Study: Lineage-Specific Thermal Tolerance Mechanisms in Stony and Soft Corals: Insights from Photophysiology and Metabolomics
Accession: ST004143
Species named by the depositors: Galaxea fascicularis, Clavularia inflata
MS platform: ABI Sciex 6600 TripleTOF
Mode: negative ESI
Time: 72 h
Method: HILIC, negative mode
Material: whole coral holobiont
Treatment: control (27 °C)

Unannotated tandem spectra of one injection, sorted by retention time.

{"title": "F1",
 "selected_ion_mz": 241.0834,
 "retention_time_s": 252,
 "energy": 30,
 "msms": [[59.0156,100],[99.9510,26],[114.9737,42],[159.0086,33]]}

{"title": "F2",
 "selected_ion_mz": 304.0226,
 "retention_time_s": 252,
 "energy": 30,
 "msms": [[59.0132,15],[61.9901,75],[172.9628,100]]}

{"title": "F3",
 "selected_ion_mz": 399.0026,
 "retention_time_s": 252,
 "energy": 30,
 "msms": [[59.0142,5],[159.0148,43],[159.0316,17],[174.9896,36],[216.9987,100],[272.9606,56],[299.0035,35]]}

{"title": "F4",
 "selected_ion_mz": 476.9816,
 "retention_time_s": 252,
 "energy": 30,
 "msms": [[318.9790,73],[334.9602,100]]}

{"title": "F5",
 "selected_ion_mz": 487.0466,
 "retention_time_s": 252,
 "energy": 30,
 "msms": [[59.0175,14],[201.0309,50],[202.0290,100]]}

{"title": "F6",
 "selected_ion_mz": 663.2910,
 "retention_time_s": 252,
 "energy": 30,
 "msms": [[152.9990,6],[171.0139,14],[435.2523,17],[663.2955,100]]}

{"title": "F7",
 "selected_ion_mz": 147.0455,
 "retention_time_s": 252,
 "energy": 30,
 "msms": [[61.9912,100]]}

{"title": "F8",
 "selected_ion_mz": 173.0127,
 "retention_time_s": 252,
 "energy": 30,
 "msms": [[59.0169,19],[136.9351,100]]}

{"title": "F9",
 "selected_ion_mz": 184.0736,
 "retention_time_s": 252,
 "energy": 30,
 "msms": [[41.9999,100],[74.0295,61]]}

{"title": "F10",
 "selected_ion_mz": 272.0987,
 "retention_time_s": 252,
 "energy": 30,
 "msms": [[130.0842,100],[130.0961,67]]}

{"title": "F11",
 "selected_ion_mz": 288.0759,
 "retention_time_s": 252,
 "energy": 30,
 "msms": [[59.0164,9],[130.0872,100],[226.0429,18]]}

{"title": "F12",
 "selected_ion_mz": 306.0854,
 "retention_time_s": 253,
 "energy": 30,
 "msms": [[59.0159,34],[147.0498,41],[154.0036,28],[164.0722,100]]}

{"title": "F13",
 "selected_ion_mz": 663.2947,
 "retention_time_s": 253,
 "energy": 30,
 "msms": [[78.9585,17],[171.0075,63],[435.2270,40],[435.2475,100]]}

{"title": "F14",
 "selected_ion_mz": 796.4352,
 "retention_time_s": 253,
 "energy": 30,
 "msms": [[151.0142,7],[736.3167,24],[752.4122,100]]}

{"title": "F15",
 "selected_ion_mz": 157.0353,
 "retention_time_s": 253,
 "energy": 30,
 "msms": [[59.0150,100]]}

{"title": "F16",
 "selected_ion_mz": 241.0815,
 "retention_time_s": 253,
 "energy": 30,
 "msms": [[59.0158,100],[114.9705,65],[115.0229,74],[116.9278,19]]}

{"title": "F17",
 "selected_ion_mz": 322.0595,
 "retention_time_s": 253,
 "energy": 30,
 "msms": [[147.0455,68],[164.0712,100]]}

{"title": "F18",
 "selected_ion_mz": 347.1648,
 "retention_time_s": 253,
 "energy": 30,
 "msms": [[59.0136,12],[61.9880,44],[203.0333,45],[248.9810,100]]}

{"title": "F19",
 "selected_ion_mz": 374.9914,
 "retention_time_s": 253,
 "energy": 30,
 "msms": [[59.0140,17],[173.0136,22],[217.0036,100]]}

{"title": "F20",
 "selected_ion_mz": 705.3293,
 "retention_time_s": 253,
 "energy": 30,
 "msms": [[397.1357,98],[415.1436,100]]}

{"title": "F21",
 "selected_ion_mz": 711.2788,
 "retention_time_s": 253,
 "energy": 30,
 "msms": [[171.0053,30],[483.2541,100],[711.2725,65]]}

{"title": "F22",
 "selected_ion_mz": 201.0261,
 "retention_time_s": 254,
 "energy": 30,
 "msms": [[59.0143,100]]}

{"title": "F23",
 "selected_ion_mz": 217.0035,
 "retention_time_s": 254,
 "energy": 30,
 "msms": [[59.0142,100],[156.9809,15]]}

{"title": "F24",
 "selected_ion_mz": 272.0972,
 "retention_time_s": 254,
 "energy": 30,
 "msms": [[59.0153,18],[130.0874,100],[130.0928,17]]}

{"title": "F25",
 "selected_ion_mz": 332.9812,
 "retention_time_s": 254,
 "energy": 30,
 "msms": [[59.0154,70],[156.9817,57],[174.9913,84],[217.0056,62],[272.9163,10],[272.9580,100],[314.9552,21]]}

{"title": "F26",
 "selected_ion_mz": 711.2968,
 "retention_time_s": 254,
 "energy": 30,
 "msms": [[152.9982,4],[171.0084,13],[483.2489,22],[711.2881,100]]}

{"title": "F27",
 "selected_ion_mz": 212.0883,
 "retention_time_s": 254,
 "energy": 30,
 "msms": [[125.0214,100],[130.0872,51]]}

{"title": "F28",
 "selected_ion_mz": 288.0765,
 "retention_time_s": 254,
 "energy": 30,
 "msms": [[61.9880,7],[130.0881,100]]}

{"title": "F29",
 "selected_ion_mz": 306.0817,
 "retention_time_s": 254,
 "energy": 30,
 "msms": [[72.0131,11],[147.0432,59],[164.0702,100]]}

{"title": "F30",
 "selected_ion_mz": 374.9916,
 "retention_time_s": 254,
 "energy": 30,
 "msms": [[59.0136,23],[173.0110,24],[217.0040,100]]}

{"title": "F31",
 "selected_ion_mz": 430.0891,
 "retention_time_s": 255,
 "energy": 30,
 "msms": [[288.0847,100]]}

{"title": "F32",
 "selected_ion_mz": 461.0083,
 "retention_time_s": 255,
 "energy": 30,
 "msms": [[159.0164,9],[303.0241,52],[317.0106,100],[319.0013,13]]}

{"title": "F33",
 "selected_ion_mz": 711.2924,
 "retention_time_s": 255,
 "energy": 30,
 "msms": [[153.0029,15],[171.0092,8],[323.3319,18],[483.2356,17],[483.2564,9],[711.2832,100]]}

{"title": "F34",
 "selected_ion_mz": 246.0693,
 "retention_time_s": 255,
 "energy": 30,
 "msms": [[59.0169,32],[130.0840,71],[147.0432,100],[152.0013,76]]}

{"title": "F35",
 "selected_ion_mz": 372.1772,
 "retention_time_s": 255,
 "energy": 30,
 "msms": [[74.0234,31],[183.0712,49],[187.0678,100]]}

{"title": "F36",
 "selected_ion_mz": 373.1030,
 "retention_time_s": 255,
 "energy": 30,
 "msms": [[59.0163,72],[319.0697,100]]}

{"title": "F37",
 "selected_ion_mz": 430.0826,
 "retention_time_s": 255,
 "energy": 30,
 "msms": [[130.0858,31],[217.0057,22],[272.0965,61],[288.0754,100]]}

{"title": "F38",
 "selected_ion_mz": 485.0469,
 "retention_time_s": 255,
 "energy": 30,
 "msms": [[59.0136,5],[130.0933,15],[201.0256,100],[343.0287,61]]}

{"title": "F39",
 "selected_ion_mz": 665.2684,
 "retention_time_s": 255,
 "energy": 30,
 "msms": [[231.0525,44],[249.0491,100],[249.0685,27]]}

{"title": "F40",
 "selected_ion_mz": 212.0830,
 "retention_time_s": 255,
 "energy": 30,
 "msms": [[128.0737,66],[130.0899,100]]}

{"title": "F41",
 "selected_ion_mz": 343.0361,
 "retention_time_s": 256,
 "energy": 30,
 "msms": [[59.0146,26],[157.0339,11],[201.0253,100]]}

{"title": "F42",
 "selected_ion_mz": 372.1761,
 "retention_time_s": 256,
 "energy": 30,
 "msms": [[130.0888,66],[166.0858,100],[187.0704,40],[202.1127,55]]}

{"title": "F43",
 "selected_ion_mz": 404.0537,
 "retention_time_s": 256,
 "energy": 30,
 "msms": [[61.9906,16],[272.9535,100]]}

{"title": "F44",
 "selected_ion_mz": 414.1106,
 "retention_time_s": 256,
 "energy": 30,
 "msms": [[61.9871,4],[272.0992,100],[272.1207,12]]}

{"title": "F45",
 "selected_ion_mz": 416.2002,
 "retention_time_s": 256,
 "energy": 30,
 "msms": [[130.0577,26],[372.1763,100]]}

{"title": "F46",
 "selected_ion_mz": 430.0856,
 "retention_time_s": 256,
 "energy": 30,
 "msms": [[130.0856,40],[217.0023,15],[272.0970,35],[288.0765,100]]}

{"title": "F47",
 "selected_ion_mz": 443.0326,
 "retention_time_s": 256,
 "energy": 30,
 "msms": [[130.0921,11],[159.0173,24],[216.9973,57],[301.0172,25],[301.0315,100]]}

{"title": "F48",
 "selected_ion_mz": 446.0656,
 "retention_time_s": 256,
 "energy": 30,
 "msms": [[217.0027,41],[288.0779,100]]}

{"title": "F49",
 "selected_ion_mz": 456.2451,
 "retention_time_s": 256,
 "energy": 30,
 "msms": [[456.2398,20],[456.2608,100],[456.2908,80]]}

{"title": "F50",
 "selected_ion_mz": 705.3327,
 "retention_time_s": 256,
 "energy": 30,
 "msms": [[397.1366,98],[415.1381,100]]}

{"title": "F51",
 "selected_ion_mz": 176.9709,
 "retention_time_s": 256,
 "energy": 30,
 "msms": [[59.0152,30],[75.0084,100],[76.9704,12],[114.9763,19]]}
